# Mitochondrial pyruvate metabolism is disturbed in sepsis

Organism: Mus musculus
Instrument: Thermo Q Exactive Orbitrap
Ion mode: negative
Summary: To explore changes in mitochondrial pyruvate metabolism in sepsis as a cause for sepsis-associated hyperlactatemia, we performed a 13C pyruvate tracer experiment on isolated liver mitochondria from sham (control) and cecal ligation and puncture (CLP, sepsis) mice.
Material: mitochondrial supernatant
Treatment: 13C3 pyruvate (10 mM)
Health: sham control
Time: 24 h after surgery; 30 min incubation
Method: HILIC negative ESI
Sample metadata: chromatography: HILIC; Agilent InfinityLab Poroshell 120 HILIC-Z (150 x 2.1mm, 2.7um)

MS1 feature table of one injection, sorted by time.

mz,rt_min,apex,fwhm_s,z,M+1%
255.251,31.19,7.2e5,13,-,-
241.217,31.21,3.8e6,13,1,16
439.317,31.21,1.5e6,17,1,25
556.386,31.21,9.4e5,13,1,35
483.416,31.21,3.5e5,18,-,-
399.358,31.22,4.2e5,26,-,-
455.421,31.24,7.0e5,40,1,30
454.353,31.24,6.4e5,13,-,-
564.475,31.24,5.3e5,15,1,36
497.395,31.24,3.1e5,19,-,-
447.343,31.27,5.4e5,15,-,-
436.353,31.27,3.4e5,13,-,-
445.364,31.28,4.6e5,22,-,-
269.259,31.29,6.9e5,14,-,-
476.278,31.29,4.9e5,54,-,-
268.246,31.29,4.6e5,17,-,-
147.030,31.29,3.6e5,12,-,-
357.310,31.29,3.4e5,20,-,-
212.070,31.32,6.3e5,5,-,-
267.243,31.33,2.5e6,18,-,-
472.375,31.33,4.1e5,28,-,-
468.352,31.33,3.4e5,53,-,-
339.299,31.34,2.4e6,14,-,-
425.337,31.34,2.3e6,14,1,30
373.305,31.34,4.7e5,50,-,-
557.437,31.34,4.6e5,14,-,-
387.321,31.35,6.6e6,17,1,25
327.300,31.35,6.9e5,16,-,-
568.506,31.35,3.0e5,28,-,-
341.279,31.36,8.7e5,13,1,23
411.321,31.36,8.0e5,20,-,-
432.384,31.36,3.5e5,27,-,-
319.274,31.36,3.2e5,24,-,-
279.232,31.37,9.5e6,13,1,19
170.118,31.37,3.8e6,18,1,10
493.364,31.37,1.4e6,13,1,31
340.303,31.37,5.3e5,16,-,-
337.284,31.38,3.0e6,25,1,21
467.348,31.38,1.3e6,33,-,-
556.433,31.38,1.2e6,16,-,-
422.374,31.38,3.1e5,14,-,-
443.348,31.39,9.3e5,69,-,-
196.170,31.40,6.5e5,22,-,-
482.396,31.42,3.0e5,29,-,-
381.310,31.43,3.5e5,17,-,-
815.561,31.44,7.6e5,259,-,-
413.337,31.44,6.2e5,26,-,-
147.030,31.44,3.4e5,9,-,-
865.576,31.45,2.8e6,270,-,-
462.333,31.45,9.0e5,14,1,28
402.311,31.45,8.2e5,13,-,-
532.388,31.46,3.9e5,17,-,-
510.427,31.46,3.1e5,28,-,-
369.274,31.47,7.4e5,17,-,-
408.310,31.47,3.5e5,18,-,-
469.437,31.49,8.2e5,12,1,28
212.080,31.49,4.1e5,3,-,-
130.944,31.50,8.5e6,5,-,-
212.080,31.54,3.9e5,7,-,-
430.364,31.55,6.2e5,15,-,-
433.319,31.55,4.6e5,24,-,-
437.374,31.55,3.2e5,11,-,-
326.268,31.56,3.0e6,18,1,22
386.289,31.56,1.9e6,17,1,23
458.367,31.57,9.2e5,53,-,-
469.364,31.58,2.7e6,16,1,29
147.030,31.58,3.1e5,3,-,-
87.009,31.59,2.2e6,5,-,-
283.238,31.59,1.1e6,15,-,-
414.313,31.59,6.7e5,14,-,-
540.401,31.59,3.5e5,16,-,-
439.361,31.60,9.4e6,16,1,14
379.339,31.60,1.7e6,16,-,-
525.427,31.60,3.4e5,19,-,-
424.342,31.62,1.7e6,17,1,30
465.405,31.62,3.3e5,26,-,-
457.363,31.63,3.5e6,55,-,-
509.359,31.65,4.1e5,19,-,-
267.232,31.65,3.5e5,16,-,-
311.294,31.65,3.1e5,26,-,-
367.295,31.66,3.6e5,17,-,-
388.305,31.66,3.2e5,17,-,-
87.009,31.67,2.3e6,9,-,-
414.332,31.67,7.0e5,14,1,35
354.310,31.67,4.6e5,13,-,-
378.336,31.68,6.4e6,16,-,-
578.490,31.68,5.8e5,48,-,-
212.081,31.68,3.6e5,6,-,-
470.396,31.69,4.4e5,17,-,-
459.379,31.70,1.3e6,20,1,32
455.384,31.71,7.9e6,15,1,30
238.217,31.72,7.4e5,15,-,-
220.206,31.72,5.2e5,14,-,-
147.030,31.72,3.4e5,7,-,-
431.340,31.72,3.3e5,16,-,-
413.289,31.72,3.1e5,14,-,-
410.326,31.73,3.6e5,11,-,-
695.311,31.74,1.5e6,12,1,37
500.406,31.74,3.7e5,53,-,-
314.268,31.75,4.1e5,13,-,-
212.069,31.76,6.1e5,92,-,-
482.432,31.76,3.0e5,21,-,-
483.416,31.77,4.7e5,21,-,-
447.343,31.78,3.6e5,17,-,-
255.224,31.79,1.0e6,5,-,-
255.222,31.79,4.4e5,16,-,-
355.294,31.82,4.5e6,15,1,23
651.604,31.82,3.6e5,11,1,46
701.593,31.83,6.1e5,13,1,49
634.578,31.83,6.0e5,9,1,50
354.263,31.83,4.9e5,16,-,-
301.237,31.84,4.4e5,15,-,-
147.030,31.84,3.4e5,6,-,-
130.944,31.85,8.7e6,28,-,-
87.009,31.85,2.3e6,14,-,-
587.508,31.85,1.2e6,14,-,-
315.252,31.85,5.5e5,14,-,-
255.243,31.85,3.3e5,11,-,-
365.235,31.85,3.3e5,13,-,-
511.473,31.86,1.5e6,11,1,38
413.373,31.86,5.5e5,29,-,-
554.417,31.86,3.2e5,28,-,-
738.506,31.87,1.7e6,236,-,-
601.523,31.87,6.3e5,14,1,47
715.510,31.87,4.9e5,169,-,-
864.572,31.88,5.2e6,271,-,-
239.059,31.88,6.1e5,14,-,-
588.511,31.88,5.0e5,15,-,-
1012.788,31.88,5.0e5,13,1,70
398.290,31.88,3.7e5,17,-,-
337.234,31.88,3.1e5,16,-,-
255.239,31.89,1.0e6,14,-,-
212.080,31.93,4.2e5,7,-,-
440.348,31.94,4.8e5,15,-,-
838.557,31.94,4.1e5,175,-,-
434.327,31.94,3.2e5,18,-,-
147.030,31.94,3.2e5,12,-,-
455.421,31.96,1.4e6,15,1,36
486.390,31.96,1.1e6,21,1,30
426.369,31.96,4.7e5,19,-,-
598.516,31.96,3.6e5,84,-,-
425.337,31.99,1.3e6,18,1,29
328.284,31.99,5.4e5,15,-,-
439.317,32.00,1.8e6,15,1,28
509.432,32.01,4.0e5,33,-,-
473.359,32.02,9.1e5,17,-,-
568.506,32.02,7.6e5,13,1,35
552.474,32.02,3.3e5,13,-,-
381.347,32.05,1.6e6,17,-,-
441.369,32.05,1.5e6,20,-,-
481.400,32.05,1.5e6,14,1,29
326.268,32.05,1.4e6,14,1,21
396.310,32.05,3.5e5,19,-,-
554.454,32.05,3.2e5,16,-,-
840.573,32.06,7.4e6,266,-,-
215.073,32.06,4.3e5,326,-,-
212.080,32.07,4.4e5,9,-,-
841.576,32.09,3.8e6,258,-,-
528.438,32.09,4.8e5,73,-,-
442.372,32.09,4.6e5,15,-,-
558.401,32.09,4.0e5,15,-,-
452.337,32.09,3.1e5,22,-,-
468.416,32.11,5.7e5,67,-,-
382.350,32.11,4.2e5,17,-,-
492.380,32.11,3.5e5,34,-,-
75.009,32.12,1.4e6,5,-,-
583.352,32.13,4.4e5,247,-,-
888.572,32.13,3.3e5,143,-,-
427.353,32.15,6.5e5,31,-,-
337.320,32.16,5.8e6,14,1,23
539.370,32.16,1.1e6,19,1,29
532.385,32.16,5.4e5,17,1,30
509.359,32.16,3.3e5,25,-,-
281.247,32.17,7.5e6,14,1,20
402.340,32.18,3.2e5,46,-,-
321.253,32.19,4.1e5,17,-,-
265.227,32.19,3.6e5,22,-,-
523.375,32.20,2.2e6,21,1,30
499.330,32.20,3.0e5,21,-,-
401.337,32.21,1.2e6,48,-,-
212.081,32.21,4.8e5,6,-,-
212.070,32.23,5.8e5,21,-,-
75.009,32.26,1.3e6,20,-,-
397.342,32.26,7.8e5,20,1,30
531.474,32.26,5.9e5,21,-,-
456.416,32.26,4.1e5,35,-,-
212.070,32.28,5.7e5,16,-,-
393.347,32.32,3.1e6,17,1,29
453.369,32.32,1.2e6,49,1,29
212.070,32.32,6.6e5,12,-,-
447.442,32.32,4.1e5,21,1,32
147.030,32.32,3.1e5,6,-,-
568.506,32.35,1.3e6,13,1,38
492.416,32.35,3.9e5,15,-,-
420.358,32.35,3.4e5,12,-,-
422.337,32.37,3.5e5,14,-,-
417.332,32.39,9.7e5,16,-,-
486.427,32.40,3.2e5,16,-,-
598.480,32.45,3.6e5,21,-,-
469.437,32.48,1.2e6,13,1,32
